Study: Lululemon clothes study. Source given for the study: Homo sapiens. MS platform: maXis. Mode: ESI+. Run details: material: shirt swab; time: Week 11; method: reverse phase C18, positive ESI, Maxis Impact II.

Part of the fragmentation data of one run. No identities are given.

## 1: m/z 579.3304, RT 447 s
(579.329,54)
(523.259,9)
(506.260,26)
(505.457,11)
(505.256,22)
(459.257,8)
(451.194,13)
(450.195,10)
(449.195,41)
(375.120,10)
(365.132,12)
(347.143,8)
(337.095,8)
(328.261,8)
(319.057,12)
(299.303,8)
(293.118,11)
(275.060,13)
(263.997,8)
(263.120,8)
(262.995,100)
(246.985,11)
(244.984,11)
(237.053,27)
(234.998,62)
(219.005,12)
(216.990,11)
(207.005,8)
(188.992,16)
(180.987,30)
(177.113,19)
(173.136,9)
(145.008,10)
(135.053,8)
(99.081,8)
(97.105,10)

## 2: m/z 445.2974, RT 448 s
(445.297,100)
(443.363,8)
(443.337,14)
(442.786,10)
(437.242,9)
(434.807,15)
(434.295,12)
(422.711,9)
(421.251,10)
(419.248,10)
(329.686,9)
(329.194,19)
(329.136,8)
(293.216,10)
(269.207,10)
(255.120,10)
(221.138,11)
(221.111,9)
(211.241,8)
(210.114,10)
(201.170,10)
(177.117,8)
(173.077,10)
(141.166,11)
(133.085,24)
(107.070,12)
(90.067,9)
(89.061,8)
(85.099,11)

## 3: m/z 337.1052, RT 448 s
(337.103,100)
(335.260,19)
(303.147,15)
(300.856,22)
(211.132,28)
(205.081,22)
(163.149,22)
(161.025,22)

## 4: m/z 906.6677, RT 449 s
(906.675,100)
(903.702,11)
(832.095,15)
(701.416,14)
(650.422,12)
(648.371,13)
(637.359,15)
(600.458,11)
(561.421,14)
(463.274,15)
(457.221,14)
(442.220,13)
(409.344,13)
(383.325,11)
(355.332,12)
(343.318,13)
(299.286,16)
(265.154,13)
(261.145,11)
(247.127,11)
(239.122,11)
(221.139,16)
(211.241,16)
(179.134,13)
(177.108,25)
(177.086,11)
(175.102,11)
(175.081,12)
(153.158,11)
(141.187,11)
(133.087,33)
(131.074,17)
(127.147,11)
(113.133,14)
(97.103,13)
(89.054,11)

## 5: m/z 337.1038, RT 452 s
(337.105,100)
(335.183,16)
(334.898,15)
(334.712,15)
(319.297,14)
(310.217,21)
(255.019,17)
(247.046,19)
(207.129,13)
(199.052,23)
(156.137,20)
(151.113,23)
(137.135,15)

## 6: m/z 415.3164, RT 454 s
(413.368,14)
(412.166,14)
(408.302,14)
(395.364,13)
(349.248,17)
(317.134,14)
(311.242,12)
(309.231,16)
(292.226,15)
(291.220,19)
(251.187,17)
(235.185,14)
(234.177,37)
(233.205,18)
(233.177,35)
(215.165,14)
(193.121,21)
(191.123,15)
(177.117,14)
(176.138,17)
(175.154,22)
(175.134,81)
(175.113,17)
(173.153,41)
(160.142,21)
(135.123,15)
(135.102,25)
(119.084,12)
(117.091,100)
(115.114,72)
(115.077,23)
(111.118,15)
(101.098,19)
(99.078,14)
(86.066,14)
(77.087,15)

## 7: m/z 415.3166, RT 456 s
(407.250,15)
(403.977,10)
(371.199,15)
(368.274,13)
(367.269,20)
(349.257,28)
(343.696,10)
(308.191,17)
(306.246,12)
(292.213,14)
(291.220,37)
(261.234,22)
(252.191,24)
(251.188,15)
(237.221,9)
(235.192,19)
(234.179,26)
(233.180,62)
(231.192,21)
(203.168,24)
(176.135,18)
(175.132,36)
(175.085,15)
(174.138,19)
(173.156,28)
(173.099,16)
(137.135,22)
(137.107,22)
(135.100,18)
(120.939,10)
(119.111,12)
(118.078,19)
(117.091,100)
(115.112,58)
(115.081,15)
(101.092,22)

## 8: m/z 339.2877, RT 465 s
(339.285,100)
(337.198,8)
(337.105,16)
(335.978,7)
(320.080,6)
(293.247,7)
(233.078,11)
(189.011,6)
(169.068,11)
(156.994,10)

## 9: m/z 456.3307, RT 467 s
(430.273,8)
(429.285,13)
(427.312,8)
(407.293,8)
(371.239,8)
(369.263,15)
(349.261,8)
(348.284,9)
(347.278,11)
(311.223,9)
(291.217,13)
(289.240,11)
(251.181,8)
(249.208,9)
(247.186,9)
(234.180,15)
(233.174,29)
(231.195,31)
(214.156,9)
(211.126,8)
(191.162,8)
(185.130,8)
(176.134,15)
(175.134,65)
(174.157,20)
(173.154,100)
(133.091,8)
(118.096,11)
(117.092,60)
(116.115,11)
(115.113,75)
(115.075,12)
(101.097,11)
(99.080,9)
(87.044,7)
(81.032,39)

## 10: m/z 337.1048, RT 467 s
(337.104,100)
(335.180,12)
(318.329,17)
(283.065,13)
(219.858,21)
(194.096,23)

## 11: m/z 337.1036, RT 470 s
(337.105,100)
(335.189,6)
(247.242,10)
(217.152,8)
(162.908,7)

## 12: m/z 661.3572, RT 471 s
(661.355,100)
(659.450,18)
(581.389,12)
(542.411,20)
(541.408,26)
(487.343,14)
(469.351,9)
(449.331,11)
(449.271,9)
(443.381,9)
(405.305,9)
(372.257,9)
(371.236,9)
(362.270,9)
(361.221,9)
(344.208,11)
(317.174,10)
(307.187,13)
(280.171,9)
(265.099,11)
(261.120,11)
(258.151,10)
(244.121,9)
(243.176,10)
(239.089,17)
(235.142,11)
(233.175,12)
(193.087,11)
(177.143,9)
(177.095,8)
(168.166,11)
(163.150,11)
(163.094,11)
(153.128,11)
(117.089,11)
(113.138,10)

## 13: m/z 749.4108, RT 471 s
(749.410,100)
(747.573,4)
(746.975,3)
(746.575,5)
(732.465,3)
(729.482,4)
(648.473,10)
(647.505,4)
(630.465,8)
(629.453,14)
(594.325,5)
(503.294,3)
(493.305,4)
(491.361,4)
(445.253,4)
(425.203,3)
(402.227,3)
(366.249,4)
(346.065,4)
(343.333,4)
(317.172,4)
(312.966,3)
(285.110,4)
(277.143,4)
(265.171,4)
(243.130,4)
(239.122,3)
(236.095,4)
(229.191,5)
(193.162,3)
(183.103,4)
(155.116,4)
(149.101,3)
(139.101,5)
(117.093,4)
(109.106,4)

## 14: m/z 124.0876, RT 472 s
(124.087,100)
(124.060,24)
(123.970,25)
(123.088,13)

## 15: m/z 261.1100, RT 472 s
(261.111,100)
(245.115,18)
(244.115,11)
(236.898,14)
(209.146,24)
(125.084,23)

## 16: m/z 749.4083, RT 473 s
(749.408,100)
(747.499,8)
(747.461,6)
(747.427,6)
(746.198,7)
(681.523,5)
(649.472,6)
(648.467,7)
(647.475,5)
(646.457,6)
(630.467,14)
(629.458,18)
(549.304,7)
(505.343,6)
(485.793,6)
(485.376,7)
(469.356,7)
(369.236,6)
(337.114,5)
(317.201,5)
(309.129,7)
(291.263,6)
(283.109,6)
(281.246,6)
(259.225,5)
(240.198,6)
(237.103,6)
(233.075,5)
(218.169,6)
(211.051,6)
(204.996,5)
(184.101,5)
(175.113,6)
(151.090,7)
(117.093,8)
(115.978,6)

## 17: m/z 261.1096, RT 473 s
(261.108,100)
(237.895,14)
(225.151,18)
(151.104,7)

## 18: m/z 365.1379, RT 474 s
(365.134,100)
(285.802,12)
(267.269,13)
(267.146,11)
(239.085,11)
(175.131,20)
(149.140,13)
(123.114,13)
(123.096,22)

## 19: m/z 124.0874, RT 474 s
(124.255,7)
(124.088,100)
(124.035,12)
(123.638,14)
(123.079,16)

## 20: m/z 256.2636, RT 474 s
(249.911,51)
(244.897,51)
(243.158,15)
(239.217,51)
(239.128,59)
(237.216,56)
(234.900,54)
(233.952,46)
(233.900,33)
(232.055,56)
(222.865,69)
(221.008,82)
(211.114,59)
(198.841,49)
(192.871,100)
(171.973,92)
(155.104,46)
(150.129,87)
(142.016,64)
(93.070,72)

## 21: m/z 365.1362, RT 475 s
(365.136,100)
(363.343,12)
(363.248,26)
(343.133,22)
(297.251,10)
(280.254,20)
(232.198,26)
(191.081,27)
(173.145,30)
(155.109,21)
(153.091,24)
(111.118,16)

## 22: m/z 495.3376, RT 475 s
(495.341,100)
(493.411,3)
(493.355,3)
(485.352,5)
(484.845,3)
(445.283,2)
(417.298,2)
(387.271,3)
(385.266,2)
(365.298,2)
(331.205,3)
(301.212,4)
(289.237,2)
(279.195,2)
(244.176,2)
(233.210,2)
(231.195,10)
(214.153,7)
(193.151,2)
(185.132,2)
(174.156,4)
(173.153,16)
(159.139,3)
(141.078,2)
(117.091,7)
(117.074,2)
(115.112,16)
(98.111,2)
(81.031,2)

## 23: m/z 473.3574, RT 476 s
(471.351,5)
(471.321,8)
(423.781,5)
(367.265,6)
(350.257,5)
(313.234,5)
(309.236,5)
(293.227,6)
(292.217,5)
(291.218,19)
(234.179,12)
(233.177,39)
(231.195,5)
(217.151,5)
(214.111,5)
(176.136,5)
(175.173,5)
(175.134,77)
(174.155,6)
(173.192,5)
(173.153,31)
(135.114,5)
(128.080,5)
(119.095,9)
(118.095,7)
(117.152,5)
(117.116,5)
(117.091,100)
(116.117,9)
(115.111,39)
(115.076,15)
(109.102,11)
(102.086,5)
(101.096,8)
(99.082,9)
(97.103,5)

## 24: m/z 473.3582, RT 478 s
(465.341,3)
(425.314,5)
(417.410,3)
(408.245,3)
(407.299,5)
(367.269,6)
(350.262,5)
(349.257,11)
(310.233,4)
(309.229,4)
(291.218,16)
(251.185,6)
(251.151,3)
(247.162,3)
(234.178,6)
(233.174,36)
(176.135,16)
(175.133,51)
(175.096,3)
(174.155,5)
(173.154,41)
(173.120,4)
(159.138,6)
(157.124,9)
(145.006,3)
(137.110,7)
(135.103,4)
(119.095,3)
(118.096,14)
(117.091,100)
(116.115,5)
(115.112,63)
(115.076,10)
(102.102,3)
(101.096,9)
(99.081,12)

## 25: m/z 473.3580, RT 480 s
(453.366,5)
(431.270,6)
(349.256,12)
(309.230,7)
(301.212,5)
(292.217,9)
(291.219,7)
(289.231,5)
(252.199,5)
(251.186,5)
(251.043,6)
(234.177,8)
(233.173,24)
(231.193,9)
(227.200,5)
(223.073,4)
(221.150,4)
(191.128,6)
(189.172,5)
(175.133,56)
(174.154,4)
(174.132,4)
(173.154,49)
(159.110,7)
(157.121,4)
(157.114,5)
(138.106,5)
(135.099,13)
(117.091,100)
(116.118,5)
(115.111,54)
(115.074,13)
(114.910,5)
(108.914,5)
(102.097,4)
(101.097,9)

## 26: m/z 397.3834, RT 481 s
(397.384,100)
(395.857,17)
(395.343,24)
(394.899,42)
(381.317,17)
(380.827,27)
(340.967,21)
(311.814,26)
(302.284,29)
(300.290,26)
(285.267,17)
(267.266,29)
(257.224,14)
(244.199,24)
(243.210,27)
(235.239,21)
(233.221,23)
(201.088,25)
(197.025,31)
(195.168,25)
(189.164,31)
(186.138,24)
(175.134,49)
(173.118,22)
(165.167,28)
(162.126,21)
(149.130,28)
(148.120,31)
(147.116,25)
(137.179,18)
(137.134,31)
(135.113,37)
(125.126,17)
(111.115,25)
(97.097,29)
(97.070,29)

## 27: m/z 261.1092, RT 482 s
(261.108,100)
(251.905,11)
(227.163,13)
(208.069,11)
(207.100,17)
(173.131,11)

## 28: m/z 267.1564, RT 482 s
(267.154,100)
(249.147,11)
(233.900,9)
(230.099,14)
(221.055,9)
(196.059,16)
(194.968,17)
(183.116,16)
(107.091,4)
(83.090,24)

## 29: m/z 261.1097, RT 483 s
(261.108,100)
(245.142,15)
(237.891,14)
(209.162,28)
(203.149,18)
(193.081,28)
(147.119,14)

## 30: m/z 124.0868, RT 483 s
(124.087,100)
(93.956,17)

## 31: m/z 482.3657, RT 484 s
(480.546,24)
(480.349,20)
(465.265,24)
(463.398,20)
(427.296,20)
(384.329,20)
(367.255,21)
(350.263,27)
(309.221,24)
(291.211,22)
(283.165,22)
(240.244,29)
(233.176,100)
(232.200,21)
(231.194,38)
(227.124,41)
(210.131,30)
(210.108,19)
(209.115,40)
(191.166,28)
(191.111,28)
(175.160,27)
(175.134,86)
(174.152,26)
(173.153,19)
(168.108,24)
(163.116,22)
(143.069,20)
(115.114,37)
(115.073,24)
(101.096,21)
(101.050,19)
(99.079,24)
(99.044,24)
(81.067,23)
(81.024,20)

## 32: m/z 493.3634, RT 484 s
(491.339,100)
(458.379,31)
(436.376,34)
(424.300,30)
(409.178,30)
(404.266,28)
(397.329,37)
(389.229,52)
(369.120,31)
(363.183,39)
(359.288,34)
(353.304,30)
(331.187,40)
(325.122,33)
(320.047,33)
(298.229,43)
(295.046,28)
(267.162,40)
(232.774,40)
(223.070,37)
(195.140,61)
(192.167,42)
(173.153,34)
(149.130,45)
(117.106,43)
(117.084,49)
(115.112,34)
(101.062,37)
(99.046,51)

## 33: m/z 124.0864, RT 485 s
(124.086,100)
(123.094,24)

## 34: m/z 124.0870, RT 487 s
(124.089,100)
(116.286,24)
(84.252,5)

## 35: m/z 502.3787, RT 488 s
(483.352,8)
(466.351,5)
(465.341,6)
(425.317,11)
(388.170,5)
(368.271,4)
(367.270,4)
(350.257,5)
(349.258,7)
(310.182,4)
(293.220,4)
(292.224,4)
(291.214,18)
(247.099,4)
(234.245,5)
(234.179,7)
(233.173,36)
(231.199,7)
(191.163,4)
(176.137,13)
(175.174,4)
(175.134,82)
(175.110,5)
(174.155,9)
(173.155,46)
(159.136,9)
(135.101,6)
(131.113,4)
(118.094,11)
(117.092,100)
(116.115,11)
(115.111,61)
(115.074,12)
(101.096,12)
(99.078,8)
(87.044,5)

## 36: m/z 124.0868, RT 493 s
(124.085,100)
(93.938,11)

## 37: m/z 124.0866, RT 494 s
(124.088,100)
(124.037,7)
(124.015,6)
(123.098,12)

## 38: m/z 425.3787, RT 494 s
(423.345,41)
(409.335,52)
(400.750,48)
(371.265,54)
(297.171,52)
(285.263,46)
(284.161,39)
(271.237,48)
(267.246,45)
(259.243,52)
(258.231,38)
(257.220,38)
(257.185,39)
(245.192,48)
(231.206,57)
(221.188,54)
(218.201,46)
(207.165,100)
(205.198,66)
(190.168,48)
(179.146,48)
(173.176,50)
(163.147,54)
(163.131,46)
(159.115,54)
(147.089,61)
(147.070,46)
(141.080,52)
(135.115,46)
(133.079,41)
(123.121,61)
(120.088,43)
(115.072,45)
(114.093,68)
(111.042,45)
(109.105,46)

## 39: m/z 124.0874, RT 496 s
(124.089,100)
(85.634,5)

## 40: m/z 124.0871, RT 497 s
(124.084,100)
(108.062,15)
